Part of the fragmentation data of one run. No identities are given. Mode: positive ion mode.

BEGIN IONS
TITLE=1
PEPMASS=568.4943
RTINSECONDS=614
109.0996 16
129.0770 18
145.1023 32
158.9634 48
182.1902 17
192.1780 17
195.1134 24
209.1236 19
213.1667 17
214.1297 18
226.9523 100
256.1506 18
294.1785 27
296.1858 19
334.3074 39
348.3282 43
360.3291 17
377.3297 29
378.3347 17
387.3552 17
396.3588 26
494.4822 18
499.4546 18
522.4618 32
533.4544 18
550.4630 55
551.4644 25
563.4232 17
END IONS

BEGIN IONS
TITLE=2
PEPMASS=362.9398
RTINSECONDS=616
80.8680 21
123.0426 35
158.9628 66
179.1080 20
182.9023 18
193.0857 54
223.0893 18
224.1489 19
226.9524 53
227.0007 19
251.0816 18
251.1163 19
251.1573 18
253.1358 18
275.1930 29
292.2384 21
295.0845 23
295.1342 20
301.1345 23
303.1593 20
347.1852 21
349.0717 20
360.2941 22
361.1285 23
361.1668 21
361.1989 60
361.2263 32
361.2675 100
END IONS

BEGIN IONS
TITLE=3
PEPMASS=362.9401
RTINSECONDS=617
122.0926 15
158.9627 62
163.1514 16
167.1388 16
181.0894 19
185.1130 14
191.0634 17
194.0934 22
195.0651 17
209.0706 17
225.0760 16
226.9490 38
235.1354 17
247.1699 16
257.8242 16
261.1683 16
265.1364 16
277.1868 34
293.1660 14
301.0819 16
303.1437 16
303.1972 17
305.2474 14
307.1913 15
321.1246 16
361.1623 24
361.2298 100
361.2672 72
END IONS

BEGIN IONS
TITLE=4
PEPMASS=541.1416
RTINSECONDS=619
99.0761 30
123.0781 30
135.1146 35
185.0866 29
207.0531 31
221.1230 30
260.2341 31
281.0461 54
282.3140 31
289.2285 33
299.0583 44
300.0643 47
346.1369 31
350.8004 33
362.0420 29
403.2418 32
433.2482 37
459.4550 31
476.3830 33
482.5235 35
487.3667 31
492.5477 60
493.5436 73
502.4949 58
517.8981 36
538.5975 100
539.2528 44
539.6042 45
END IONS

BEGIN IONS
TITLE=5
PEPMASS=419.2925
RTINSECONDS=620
106.0721 50
133.9814 63
135.1196 72
142.0593 58
162.1269 51
163.1142 60
198.1220 51
204.1512 62
223.0961 55
235.0970 53
275.1618 62
279.1889 56
289.1548 53
293.1350 53
303.1490 63
303.1906 63
319.1767 63
329.2017 54
349.2068 53
353.1605 56
357.2003 67
374.4054 51
379.0489 53
403.2867 53
417.1901 82
417.2522 100
417.2982 90
417.3660 88
END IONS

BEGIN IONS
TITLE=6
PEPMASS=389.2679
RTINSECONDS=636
117.0266 63
123.0776 58
149.0918 51
149.1331 60
151.1451 53
155.1053 51
187.1416 74
192.1905 62
195.1431 47
201.0481 74
215.1259 63
231.8509 54
239.8806 59
246.1698 51
249.1014 50
249.1422 50
251.0907 76
253.1069 54
270.3179 58
277.1573 73
302.1469 54
305.2027 53
320.2267 65
325.1822 50
331.1215 49
331.1941 59
332.1642 51
387.2153 100
END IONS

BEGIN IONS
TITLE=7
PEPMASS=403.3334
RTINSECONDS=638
112.0492 57
114.0638 56
135.0013 51
151.0378 61
156.1088 63
161.1422 73
162.1163 53
190.1573 63
198.9945 61
205.1586 49
207.0617 51
225.0081 55
226.9049 56
228.1719 56
235.1300 51
240.1742 68
244.8544 55
261.1113 53
271.1241 56
278.1695 57
319.7326 59
320.1884 59
331.1889 63
333.1997 51
359.3015 63
361.1979 52
401.2091 100
401.2968 57
END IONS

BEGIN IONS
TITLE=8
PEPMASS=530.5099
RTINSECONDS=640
105.0699 52
137.1257 43
150.1221 44
155.0886 47
161.1348 78
175.1457 42
193.0890 45
277.1882 44
289.1679 43
295.1520 45
296.3055 49
305.2384 46
320.3312 78
321.2331 82
326.2144 46
337.1281 58
347.2787 42
360.2193 47
407.2368 47
469.3112 43
473.3627 49
512.4780 69
524.3505 56
527.4510 57
527.6371 43
527.8836 100
528.3911 73
528.4433 95
END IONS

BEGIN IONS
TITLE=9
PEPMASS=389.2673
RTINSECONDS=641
120.9873 43
137.0593 49
175.0272 46
181.9296 45
193.0838 46
203.1001 42
207.0992 44
219.1034 47
221.0759 46
222.1178 51
232.8499 45
244.0860 43
248.8668 45
261.0538 48
261.1370 54
269.2531 43
275.1144 49
275.1705 46
283.1520 43
293.1516 50
301.1766 42
311.0556 42
314.1841 43
333.1674 47
333.2910 48
341.2024 45
387.2294 100
387.3157 45
END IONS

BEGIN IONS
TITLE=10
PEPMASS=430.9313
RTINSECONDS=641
83.9704 22
127.0779 21
139.1536 22
150.8690 23
158.9653 100
161.1269 21
178.0893 21
179.0691 26
193.0831 24
208.8381 20
226.9497 42
274.1474 19
277.1726 21
293.1715 23
295.1138 26
312.2953 19
329.2150 20
346.1662 21
347.2965 19
359.2107 20
373.2362 26
385.2339 20
409.8428 19
415.2802 28
416.2501 22
429.1685 23
429.2446 22
429.3495 28
END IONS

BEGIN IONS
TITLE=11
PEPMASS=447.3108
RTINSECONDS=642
158.0694 28
158.9611 30
160.9804 31
169.0462 29
192.0750 28
194.0883 40
195.0684 30
219.0588 28
223.0940 34
233.1168 30
242.9270 32
249.1665 31
255.1538 29
276.1547 30
276.2274 28
320.1774 34
321.2432 36
339.1513 28
387.3105 30
399.2426 30
403.3533 29
440.8581 35
443.7002 28
445.2437 96
445.2892 48
445.3254 52
445.3364 32
445.3620 100
END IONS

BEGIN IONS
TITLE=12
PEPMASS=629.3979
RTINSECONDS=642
108.0881 15
157.1374 17
171.1150 15
173.1518 15
191.1410 15
211.1455 15
226.9554 16
267.1534 15
282.0801 19
309.2743 15
375.2365 22
389.2994 16
417.3651 21
417.4123 19
502.4691 16
512.4314 21
513.3239 23
516.3541 16
541.3619 16
563.3807 16
564.3716 18
566.4926 21
570.5067 17
596.5073 20
614.5172 22
626.5074 33
627.3276 19
627.5277 100
END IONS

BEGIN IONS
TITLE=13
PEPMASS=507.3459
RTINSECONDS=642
164.0862 13
193.0919 13
207.1395 12
222.1302 14
226.9527 14
229.1227 13
231.1487 12
239.0248 11
242.2791 18
254.2797 35
256.2612 18
266.1037 12
282.3189 23
285.2947 11
286.3145 15
291.2206 13
314.3457 11
335.1868 11
349.1871 12
420.2514 12
467.1830 12
489.3656 15
492.5440 27
504.3206 12
504.4109 20
504.4698 13
505.3336 100
505.4049 28
END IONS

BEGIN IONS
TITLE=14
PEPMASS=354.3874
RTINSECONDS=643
97.1031 46
109.0985 63
124.0473 58
140.1465 28
147.1087 46
148.9370 35
149.0973 44
151.1433 72
185.1113 56
203.0634 61
217.0461 48
221.1056 45
245.0885 42
253.1428 55
265.1864 45
267.1574 59
283.0946 20
298.3175 100
306.3140 56
307.1995 59
308.7888 59
334.1747 38
336.3646 52
352.2631 55
END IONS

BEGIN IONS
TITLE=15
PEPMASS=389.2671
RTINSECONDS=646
106.0270 56
107.0048 46
127.0805 49
179.0713 48
179.1113 46
188.0257 45
197.0784 47
219.1299 54
230.9498 58
234.0484 44
271.0527 54
277.1454 55
289.1412 47
305.1797 46
306.1575 47
315.1801 48
317.9068 44
323.1520 46
331.1546 52
331.1925 44
333.1715 44
333.2719 52
335.1471 55
337.3296 53
352.7604 47
373.2394 53
375.0874 45
387.2335 100
END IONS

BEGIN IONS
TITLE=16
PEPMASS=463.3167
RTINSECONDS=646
123.0386 46
149.1387 39
155.1037 44
165.0493 47
175.9476 40
177.0926 47
249.1781 41
260.1416 42
266.9754 41
274.0428 41
306.1854 41
319.1811 40
321.2478 40
349.1957 40
355.6709 50
375.2454 40
375.2724 41
391.2274 43
401.1862 44
401.3124 42
427.1602 44
460.3634 43
461.2749 76
461.3124 82
461.3282 100
461.3433 81
461.3542 78
461.8055 43
END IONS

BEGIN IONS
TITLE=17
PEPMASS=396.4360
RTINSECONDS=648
56.0237 14
64.8931 17
106.0759 14
125.0934 13
126.1508 15
140.1415 13
150.1048 14
151.1503 13
154.1578 18
172.1676 100
173.1810 27
174.1669 13
183.0263 14
185.1055 13
191.1439 15
200.0564 13
211.1398 13
237.1639 18
259.0858 13
278.1861 14
281.0249 14
285.1035 15
296.1973 13
296.3324 16
308.3371 14
331.1501 15
351.1986 14
394.3409 14
END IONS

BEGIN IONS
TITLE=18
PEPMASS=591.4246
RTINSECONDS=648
113.0987 29
121.0572 27
135.1173 28
191.1785 32
226.9489 42
226.9829 33
264.0591 28
264.1691 31
284.1197 31
313.1649 32
317.1959 29
323.1762 32
335.2227 41
336.2402 30
359.1883 39
365.1463 30
371.3029 28
392.1836 28
505.3646 30
524.3087 30
527.4122 32
554.3550 32
561.5291 29
562.5577 31
588.3486 29
588.5057 39
589.4503 100
589.5137 46
END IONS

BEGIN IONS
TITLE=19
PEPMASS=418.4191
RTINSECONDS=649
116.0535 66
121.0352 87
137.0578 64
155.0560 77
197.1197 85
205.0786 67
205.1157 84
226.9467 66
237.1152 66
245.1546 79
249.1206 67
261.1497 67
271.1698 71
281.0614 71
287.1266 66
330.2052 85
331.2368 85
342.1525 72
351.1610 71
352.6732 85
358.2267 71
361.2708 72
362.2840 66
363.2127 79
363.2452 66
377.2555 75
391.1906 77
402.2965 100
END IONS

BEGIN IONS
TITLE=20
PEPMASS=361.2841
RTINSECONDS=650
90.9776 92
97.0657 79
119.0857 54
130.1568 59
137.0580 74
153.0897 43
158.9670 82
165.0873 100
211.1197 61
223.0926 56
225.0709 69
263.1544 66
275.1494 74
290.1737 54
291.1476 49
297.1726 59
304.1923 64
305.1790 25
305.2033 49
306.1429 72
307.1466 51
317.1861 82
344.2879 90
359.1923 66
359.2256 92
359.2752 20
END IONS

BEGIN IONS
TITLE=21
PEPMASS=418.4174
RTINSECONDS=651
107.0849 86
120.9106 71
125.0600 64
127.1049 62
134.0963 74
169.0620 65
173.1415 86
175.1508 68
178.0762 77
179.0683 62
191.1192 64
233.1128 59
242.2856 72
279.1464 61
285.1675 64
289.2081 67
291.2212 67
305.2103 70
308.3338 65
321.2114 84
331.1923 86
331.3024 68
357.2370 67
359.2460 93
361.2005 100
361.2774 64
371.2916 61
415.3699 75
END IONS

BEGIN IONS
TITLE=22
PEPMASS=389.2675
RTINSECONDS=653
109.1045 71
124.0427 59
149.0266 61
163.0707 60
169.0853 64
188.9837 100
205.1075 56
218.1028 60
231.8516 73
249.0771 66
275.1373 87
277.1184 79
279.1232 59
289.1204 66
295.1894 70
303.2178 63
319.2262 77
327.1747 76
329.2003 59
329.2480 70
331.1789 56
341.1968 64
343.2621 64
345.2564 73
346.2389 56
361.1678 64
386.3251 63
387.2347 96
END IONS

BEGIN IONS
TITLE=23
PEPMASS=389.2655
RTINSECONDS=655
109.0985 28
123.0452 37
123.0938 48
128.0088 30
151.1458 29
183.0698 33
187.0336 37
191.0975 31
217.1107 42
235.1335 27
264.1794 31
277.1761 38
285.2454 28
289.1723 29
291.1278 29
292.1985 34
296.1858 31
301.1043 36
323.1591 30
329.1629 27
329.2485 28
331.1576 56
331.1918 39
332.2565 32
343.2221 35
356.2153 31
387.2350 100
387.3435 28
END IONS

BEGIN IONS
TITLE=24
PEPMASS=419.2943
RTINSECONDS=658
107.0870 28
108.0820 34
111.0403 27
123.1202 29
132.9877 34
139.0951 28
151.0673 31
191.0753 34
195.0937 32
215.0244 30
221.1142 28
222.1235 36
233.1215 32
249.1902 36
251.0859 38
261.1051 30
276.1617 35
301.1804 30
303.1415 33
317.1685 32
357.2776 28
361.2023 30
371.2403 38
414.6726 29
417.2185 51
417.2567 100
417.3315 28
417.3723 28
END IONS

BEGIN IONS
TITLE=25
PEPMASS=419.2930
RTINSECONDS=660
59.0642 42
123.0780 31
139.1114 28
164.0582 34
191.0641 31
203.1565 32
205.1244 30
207.1389 36
209.1202 30
217.1747 29
249.1100 28
261.1852 31
263.2511 43
265.1339 32
324.2755 31
331.3167 28
333.1887 32
346.1886 32
351.2189 29
357.3180 28
359.2425 58
361.2129 41
362.2350 28
401.2537 30
401.3077 38
417.2584 72
417.3080 100
417.3698 46
END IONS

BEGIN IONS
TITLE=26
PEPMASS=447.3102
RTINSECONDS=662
107.0847 45
163.0679 34
166.0577 30
203.0940 26
233.1167 28
245.0784 34
249.1615 35
273.1661 32
291.2933 32
305.1765 31
317.2459 28
319.1871 52
321.2395 30
331.1679 26
335.1350 29
336.1852 29
359.2144 27
361.1582 27
387.2849 37
387.3193 27
388.2869 45
391.1945 27
399.2306 33
403.2265 37
403.2933 29
445.2526 100
445.3384 57
445.3582 84
END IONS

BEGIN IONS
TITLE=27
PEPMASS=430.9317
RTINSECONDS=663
90.9890 23
104.9862 23
107.0869 20
122.0314 19
123.0803 19
156.0739 19
158.9644 100
161.0209 20
162.9893 25
176.9835 27
185.1055 25
205.0703 24
226.9516 20
227.0267 20
233.1139 27
248.2420 25
287.1067 28
330.1621 21
333.1779 21
343.1586 21
343.2582 22
345.2721 38
363.2358 20
375.2259 19
415.2935 21
429.2241 27
429.2737 43
429.3314 36
END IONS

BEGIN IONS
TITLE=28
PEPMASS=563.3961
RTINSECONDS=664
137.0579 14
158.9619 78
158.9917 11
197.0304 12
226.9512 100
263.1511 11
270.3185 11
282.3125 24
318.1828 11
351.1687 17
359.3429 11
373.1996 12
375.3254 16
379.2067 11
382.1970 12
391.3545 11
415.3535 12
424.7765 11
487.1601 13
502.2598 12
520.5737 23
528.8074 13
536.2526 11
560.4672 11
560.5139 11
561.3464 50
561.4340 21
561.5165 12
END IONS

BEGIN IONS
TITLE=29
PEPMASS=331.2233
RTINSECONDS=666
91.0575 60
136.1188 94
163.0811 78
189.8861 88
201.1337 78
209.1179 74
240.2672 80
242.8626 46
245.1135 60
259.1185 56
270.1719 100
275.1608 70
276.1720 50
316.2020 70
319.0789 86
327.6974 28
329.1862 70
END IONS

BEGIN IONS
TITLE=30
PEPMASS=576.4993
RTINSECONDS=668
125.1336 41
158.9650 40
215.1238 35
226.9523 93
235.1353 39
240.2608 42
244.9450 43
323.1051 36
329.1615 35
333.1928 40
335.1794 36
335.2280 47
336.1129 39
361.1908 43
405.2951 42
416.2835 39
422.2989 40
449.3241 40
477.3918 38
492.5614 49
536.3362 40
545.4831 36
547.4605 50
557.4529 44
573.3563 63
573.4777 100
573.5196 64
574.5272 50
END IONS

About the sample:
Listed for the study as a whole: Acropora, Porites
Instrument: maXis
Extract: 70% methanol
Material: coral or algae tissue disc
Setting: Starbuck island
Method: maXis qTOF positive mode
Transect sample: D
Title: Southern Line Islands Coral Interactions metabolome
